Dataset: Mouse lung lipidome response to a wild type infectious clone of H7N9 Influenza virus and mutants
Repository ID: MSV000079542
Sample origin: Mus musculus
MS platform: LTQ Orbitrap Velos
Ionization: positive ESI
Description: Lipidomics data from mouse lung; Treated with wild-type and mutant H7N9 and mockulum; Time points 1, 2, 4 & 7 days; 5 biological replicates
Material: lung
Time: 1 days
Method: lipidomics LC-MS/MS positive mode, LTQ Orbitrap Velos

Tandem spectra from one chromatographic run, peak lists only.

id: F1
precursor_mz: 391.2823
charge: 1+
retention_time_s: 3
ions:
- mz: 71.102
  intensity: 10
- mz: 113.062
  intensity: 35
- mz: 148.968
  intensity: 100
- mz: 167.027
  intensity: 23
- mz: 260.940
  intensity: 22
- mz: 279.092
  intensity: 97
- mz: 373.302
  intensity: 4

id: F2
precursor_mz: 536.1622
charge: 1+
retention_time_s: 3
ions:
- mz: 147.065
  intensity: 3
- mz: 149.044
  intensity: 54
- mz: 167.055
  intensity: 11
- mz: 221.083
  intensity: 11
- mz: 223.062
  intensity: 10
- mz: 225.042
  intensity: 4
- mz: 239.094
  intensity: 6
- mz: 281.050
  intensity: 75
- mz: 299.060
  intensity: 100
- mz: 326.964
  intensity: 6
- mz: 341.016
  intensity: 10
- mz: 344.975
  intensity: 22
- mz: 355.067
  intensity: 3
- mz: 359.027
  intensity: 16
- mz: 415.035
  intensity: 43

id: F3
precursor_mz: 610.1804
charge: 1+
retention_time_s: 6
ions:
- mz: 149.044
  intensity: 17
- mz: 167.055
  intensity: 4
- mz: 221.083
  intensity: 28
- mz: 239.094
  intensity: 14
- mz: 266.997
  intensity: 5
- mz: 281.050
  intensity: 16
- mz: 285.008
  intensity: 34
- mz: 299.060
  intensity: 20
- mz: 344.976
  intensity: 4
- mz: 355.068
  intensity: 100
- mz: 400.983
  intensity: 10
- mz: 415.034
  intensity: 8
- mz: 418.993
  intensity: 5

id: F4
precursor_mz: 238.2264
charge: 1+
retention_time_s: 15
ions:
- mz: 111.060
  intensity: 3
- mz: 153.165
  intensity: 8
- mz: 167.114
  intensity: 100
- mz: 181.201
  intensity: 4
- mz: 193.155
  intensity: 11
- mz: 196.155
  intensity: 3
- mz: 216.807
  intensity: 3
- mz: 220.168
  intensity: 12
- mz: 221.265
  intensity: 4

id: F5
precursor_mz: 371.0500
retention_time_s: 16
ions:
- mz: 129.021
  intensity: 26
- mz: 147.058
  intensity: 28
- mz: 150.125
  intensity: 5
- mz: 219.081
  intensity: 4
- mz: 222.193
  intensity: 3
- mz: 232.226
  intensity: 4
- mz: 241.200
  intensity: 33
- mz: 245.238
  intensity: 4
- mz: 257.254
  intensity: 4
- mz: 259.136
  intensity: 100
- mz: 282.855
  intensity: 6
- mz: 285.192
  intensity: 5
- mz: 286.273
  intensity: 7
- mz: 288.929
  intensity: 4
- mz: 299.251
  intensity: 17
- mz: 300.204
  intensity: 33
- mz: 311.248
  intensity: 4
- mz: 313.244
  intensity: 8
- mz: 314.320
  intensity: 11
- mz: 325.252
  intensity: 12
- mz: 326.287
  intensity: 18
- mz: 327.359
  intensity: 8
- mz: 328.319
  intensity: 24
- mz: 341.385
  intensity: 5
- mz: 344.309
  intensity: 6
- mz: 353.385
  intensity: 14
- mz: 354.405
  intensity: 9
- mz: 355.115
  intensity: 52

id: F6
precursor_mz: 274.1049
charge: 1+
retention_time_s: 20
ions:
- mz: 186.053
  intensity: 2
- mz: 190.084
  intensity: 2
- mz: 201.016
  intensity: 13
- mz: 202.158
  intensity: 2
- mz: 203.032
  intensity: 100
- mz: 214.064
  intensity: 6
- mz: 214.084
  intensity: 11
- mz: 229.047
  intensity: 2
- mz: 230.102
  intensity: 6
- mz: 231.063
  intensity: 10
- mz: 231.092
  intensity: 4
- mz: 231.105
  intensity: 3
- mz: 274.105
  intensity: 24

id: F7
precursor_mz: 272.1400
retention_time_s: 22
ions:
- mz: 98.975
  intensity: 10
- mz: 158.021
  intensity: 5
- mz: 185.045
  intensity: 5
- mz: 186.052
  intensity: 8
- mz: 188.068
  intensity: 3
- mz: 212.068
  intensity: 100
- mz: 228.087
  intensity: 27
- mz: 229.095
  intensity: 85
- mz: 238.083
  intensity: 3
- mz: 272.137
  intensity: 39

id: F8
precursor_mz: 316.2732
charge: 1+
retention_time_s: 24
ions:
- mz: 134.105
  intensity: 13
- mz: 150.139
  intensity: 10
- mz: 165.133
  intensity: 13
- mz: 167.186
  intensity: 10
- mz: 176.098
  intensity: 4
- mz: 193.142
  intensity: 7
- mz: 202.005
  intensity: 3
- mz: 205.106
  intensity: 4
- mz: 229.014
  intensity: 3
- mz: 231.067
  intensity: 17
- mz: 231.933
  intensity: 4
- mz: 245.140
  intensity: 100
- mz: 246.253
  intensity: 8
- mz: 253.171
  intensity: 7
- mz: 256.197
  intensity: 4
- mz: 256.939
  intensity: 12
- mz: 257.862
  intensity: 4
- mz: 258.985
  intensity: 12
- mz: 271.122
  intensity: 37
- mz: 271.903
  intensity: 5
- mz: 273.118
  intensity: 16
- mz: 273.913
  intensity: 4
- mz: 274.943
  intensity: 18
- mz: 279.696
  intensity: 4
- mz: 280.901
  intensity: 12
- mz: 293.849
  intensity: 8
- mz: 299.232
  intensity: 18
- mz: 307.231
  intensity: 5

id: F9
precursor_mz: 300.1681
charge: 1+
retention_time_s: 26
ions:
- mz: 122.096
  intensity: 13
- mz: 151.028
  intensity: 5
- mz: 158.022
  intensity: 8
- mz: 169.027
  intensity: 5
- mz: 171.042
  intensity: 6
- mz: 185.045
  intensity: 9
- mz: 186.052
  intensity: 8
- mz: 212.068
  intensity: 100
- mz: 214.084
  intensity: 9
- mz: 228.087
  intensity: 24
- mz: 229.048
  intensity: 15
- mz: 229.095
  intensity: 34
- mz: 229.169
  intensity: 29
- mz: 229.922
  intensity: 32
- mz: 238.084
  intensity: 5
- mz: 239.918
  intensity: 8
- mz: 240.099
  intensity: 49
- mz: 255.184
  intensity: 7
- mz: 256.118
  intensity: 47
- mz: 257.126
  intensity: 33
- mz: 258.002
  intensity: 5
- mz: 259.969
  intensity: 6
- mz: 266.090
  intensity: 6
- mz: 271.129
  intensity: 35
- mz: 274.967
  intensity: 9
- mz: 276.966
  intensity: 5
- mz: 298.104
  intensity: 38
- mz: 300.168
  intensity: 23

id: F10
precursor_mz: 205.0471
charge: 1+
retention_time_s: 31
ions:
- mz: 102.004
  intensity: 2
- mz: 109.146
  intensity: 7
- mz: 114.032
  intensity: 3
- mz: 121.100
  intensity: 11
- mz: 123.125
  intensity: 11
- mz: 130.028
  intensity: 5
- mz: 134.132
  intensity: 4
- mz: 135.134
  intensity: 6
- mz: 137.093
  intensity: 2
- mz: 145.019
  intensity: 17
- mz: 147.174
  intensity: 5
- mz: 149.149
  intensity: 15
- mz: 159.178
  intensity: 4
- mz: 160.961
  intensity: 10
- mz: 163.200
  intensity: 9
- mz: 163.992
  intensity: 100
- mz: 164.921
  intensity: 5
- mz: 173.014
  intensity: 4
- mz: 178.888
  intensity: 5
- mz: 187.030
  intensity: 20
- mz: 188.102
  intensity: 22

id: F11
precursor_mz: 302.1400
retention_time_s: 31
ions:
- mz: 214.063
  intensity: 3
- mz: 229.047
  intensity: 10
- mz: 231.063
  intensity: 100
- mz: 242.115
  intensity: 11
- mz: 259.094
  intensity: 5
- mz: 300.100
  intensity: 3
- mz: 302.136
  intensity: 65

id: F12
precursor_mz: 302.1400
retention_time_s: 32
ions:
- mz: 200.218
  intensity: 2
- mz: 231.088
  intensity: 100
- mz: 239.154
  intensity: 2
- mz: 242.185
  intensity: 12
- mz: 245.233
  intensity: 2
- mz: 257.214
  intensity: 7
- mz: 258.186
  intensity: 5
- mz: 259.169
  intensity: 22
- mz: 261.034
  intensity: 3
- mz: 266.974
  intensity: 4
- mz: 267.772
  intensity: 3
- mz: 273.071
  intensity: 8
- mz: 284.122
  intensity: 5
- mz: 285.174
  intensity: 19
